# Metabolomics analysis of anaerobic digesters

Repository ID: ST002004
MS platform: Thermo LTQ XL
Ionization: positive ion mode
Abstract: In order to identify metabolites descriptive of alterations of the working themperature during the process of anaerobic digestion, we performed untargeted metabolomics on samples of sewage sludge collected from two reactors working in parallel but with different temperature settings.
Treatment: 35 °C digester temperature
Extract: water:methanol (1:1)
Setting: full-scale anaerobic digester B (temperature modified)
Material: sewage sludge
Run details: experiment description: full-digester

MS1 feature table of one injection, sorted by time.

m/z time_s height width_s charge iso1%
204.141 1036 1.2e4 54 - -
198.950 1036 1.0e4 13 - -
144.982 1037 5.2e4 208 - -
194.655 1037 8.6e3 38 - -
81.987 1038 3.7e4 45 - -
98.975 1038 2.2e4 15 - -
261.130 1038 9.9e3 10 - -
104.106 1038 8.6e3 4 - -
105.042 1039 1.6e4 16 - -
193.143 1039 1.3e4 20 - -
256.947 1039 1.2e4 10 - -
354.907 1039 8.9e3 17 - -
507.328 1039 8.8e3 14 - -
195.122 1039 8.3e3 13 - -
241.528 1040 9.4e3 28 - -
262.981 1040 9.2e3 17 - -
118.086 1041 2.5e4 7 - -
414.321 1041 1.7e4 37 - -
139.989 1041 8.9e3 10 - -
77.071 1043 2.5e4 7 - -
655.814 1043 1.8e4 8 - -
141.005 1043 1.4e4 28 - -
163.132 1043 1.2e4 21 - -
289.113 1043 1.1e4 16 - -
455.347 1043 1.0e4 24 - -
89.071 1043 8.9e3 6 - -
372.347 1043 8.8e3 9 - -
164.106 1044 5.0e4 5 - -
164.102 1044 1.8e4 6 - -
146.095 1044 1.6e4 12 - -
158.985 1044 1.6e4 5 - -
309.098 1044 8.4e3 14 - -
83.060 1044 8.2e3 7 - -
165.109 1045 2.6e5 17 - -
158.012 1045 1.2e5 49 - -
200.996 1045 9.2e3 27 - -
98.975 1045 1.6e4 19 - -
523.302 1045 1.3e4 54 - -
656.015 1046 1.5e4 17 - -
664.618 1046 1.4e4 9 - -
104.107 1046 8.7e3 12 - -
240.015 1047 8.0e3 14 - -
286.119 1048 3.4e4 5 - -
105.042 1048 1.5e4 9 - -
164.079 1048 1.1e4 4 - -
139.988 1048 8.6e3 5 - -
286.106 1049 1.4e4 12 - -
138.938 1049 9.8e3 14 - -
100.112 1049 8.9e3 26 - -
218.996 1050 2.8e4 20 - -
164.103 1051 3.0e4 28 - -
158.984 1051 1.4e4 12 - -
114.091 1051 1.3e4 13 - -
81.520 1051 8.5e3 5 - -
87.091 1052 1.2e4 40 - -
149.117 1052 8.9e3 26 - -
166.114 1053 2.1e4 22 - -
112.896 1053 2.4e4 7 - -
326.067 1053 1.9e4 13 - -
195.122 1053 8.4e3 4 - -
166.106 1054 1.6e5 133 - -
184.045 1054 1.8e4 50 - -
112.895 1054 1.5e4 24 - -
267.172 1054 1.2e4 52 - -
183.061 1054 8.9e3 9 - -
165.109 1055 2.7e5 5 1 8
118.086 1055 1.6e4 7 - -
158.986 1055 1.4e4 20 - -
196.918 1057 1.0e4 8 - -
325.073 1058 2.1e4 48 - -
241.528 1058 1.2e4 9 - -
167.110 1058 1.0e4 30 - -
455.348 1058 8.5e3 11 - -
200.019 1060 1.7e4 22 - -
138.938 1061 8.4e3 22 - -
164.106 1061 7.3e4 17 - -
83.060 1061 1.0e4 33 - -
141.005 1061 9.4e3 17 - -
164.104 1062 2.7e4 10 - -
289.113 1062 1.0e4 9 - -
664.618 1063 1.3e4 6 - -
302.305 1063 1.2e4 21 - -
117.113 1063 8.9e3 33 - -
181.978 1063 8.8e3 12 - -
195.122 1063 8.3e3 10 - -
60.057 1064 1.2e4 23 - -
164.099 1066 1.2e4 34 - -
146.099 1066 1.1e4 28 - -
435.250 1067 1.3e4 39 - -
166.106 1068 1.5e5 17 - -
164.102 1069 2.5e4 16 - -
288.117 1070 1.3e4 31 - -
101.071 1070 4.3e4 53 - -
502.373 1070 1.0e4 21 - -
139.990 1070 8.5e3 24 - -
317.989 1070 8.4e3 22 - -
192.052 1070 8.3e3 9 - -
172.152 1070 8.0e3 8 - -
287.116 1072 1.2e5 63 - -
104.992 1072 1.7e4 39 - -
146.094 1072 1.6e4 14 - -
164.094 1072 9.5e3 19 - -
256.950 1072 9.2e3 7 - -
146.099 1073 1.8e4 8 - -
158.996 1074 1.5e5 67 - -
81.988 1074 3.4e4 16 - -
200.026 1074 2.1e4 34 - -
200.019 1074 1.9e4 13 - -
96.921 1074 1.4e4 25 - -
358.367 1074 1.0e4 13 - -
66.149 1074 9.7e3 133 - -
165.109 1075 2.9e5 21 - -
98.975 1075 2.1e4 21 - -
164.079 1076 1.3e4 16 - -
243.287 1076 9.8e3 22 - -
198.950 1077 8.9e3 14 - -
120.966 1078 2.3e4 6 - -
289.113 1078 9.9e3 14 - -
309.097 1078 1.1e4 12 - -
65.019 1078 9.0e3 27 - -
146.093 1079 2.2e4 6 - -
168.122 1079 1.1e4 38 - -
140.001 1080 3.6e5 11 - -
165.109 1080 2.8e5 10 - -
104.107 1080 1.4e4 58 - -
74.096 1081 1.9e5 108 - -
219.017 1081 1.4e5 57 - -
202.027 1081 8.8e3 43 - -
164.121 1082 1.1e4 6 - -
664.621 1082 1.0e4 6 - -
297.965 1084 9.3e3 61 - -
206.991 1086 1.6e4 35 - -
479.276 1086 1.5e4 35 - -
288.117 1086 1.4e4 10 - -
155.154 1086 1.3e4 15 - -
81.987 1087 3.2e4 6 - -
165.965 1087 2.1e4 29 - -
344.166 1087 1.9e4 99 - -
326.066 1087 1.6e4 24 - -
82.970 1087 1.1e4 106 - -
200.042 1087 8.1e3 10 - -
118.086 1087 2.0e4 8 - -
200.018 1087 1.3e4 8 - -
139.991 1087 9.3e3 25 - -
213.934 1087 9.1e3 10 - -
193.142 1088 1.0e4 19 - -
112.895 1089 1.9e4 31 - -
167.963 1090 1.2e4 10 - -
164.140 1091 1.2e4 13 - -
99.091 1091 8.4e3 12 - -
398.002 1091 8.2e3 8 - -
140.001 1093 3.2e5 6 - -
326.068 1093 1.1e4 11 - -
207.159 1094 1.4e4 12 - -
305.087 1094 9.7e3 6 - -
286.106 1095 1.8e4 14 - -
241.528 1095 9.3e3 23 - -
523.302 1096 1.0e4 18 - -
391.283 1096 8.6e3 12 - -
112.895 1097 1.9e4 16 - -
172.152 1097 9.2e3 20 - -
118.086 1098 1.2e4 5 - -
141.005 1098 1.2e4 19 - -
411.321 1098 8.0e3 7 - -
200.018 1099 1.4e4 8 - -
455.347 1099 1.1e4 38 - -
463.305 1099 1.1e4 11 - -
138.938 1099 9.5e3 50 - -
123.093 1099 8.1e3 7 - -
164.106 1100 9.6e4 4 - -
198.185 1100 3.6e4 145 - -
195.122 1100 1.0e4 16 - -
294.929 1100 1.0e4 31 - -
673.425 1100 9.8e3 7 - -
166.116 1100 8.5e3 21 - -
198.950 1100 8.0e3 17 - -
101.071 1101 3.9e4 16 - -
77.071 1101 1.5e4 12 - -
87.091 1101 8.5e3 6 - -
200.026 1103 2.3e4 23 - -
158.986 1103 1.3e4 23 - -
200.027 1103 1.1e4 11 - -
105.042 1103 1.1e4 10 - -
98.975 1104 1.6e4 32 - -
140.001 1104 3.4e5 11 - -
183.047 1104 2.7e4 9 - -
100.112 1104 8.8e3 20 - -
101.070 1105 4.1e4 6 - -
81.987 1105 3.2e4 20 - -
104.992 1105 1.4e4 35 - -
96.921 1105 1.4e4 13 - -
163.132 1106 1.0e4 43 - -
89.071 1106 9.9e3 6 - -
193.143 1107 1.0e4 9 - -
83.060 1107 8.7e3 9 - -
237.978 1107 8.7e3 21 - -
267.172 1108 1.1e4 28 - -
302.305 1108 7.9e3 16 - -
165.109 1109 3.0e5 19 - -
286.120 1109 2.8e4 9 - -
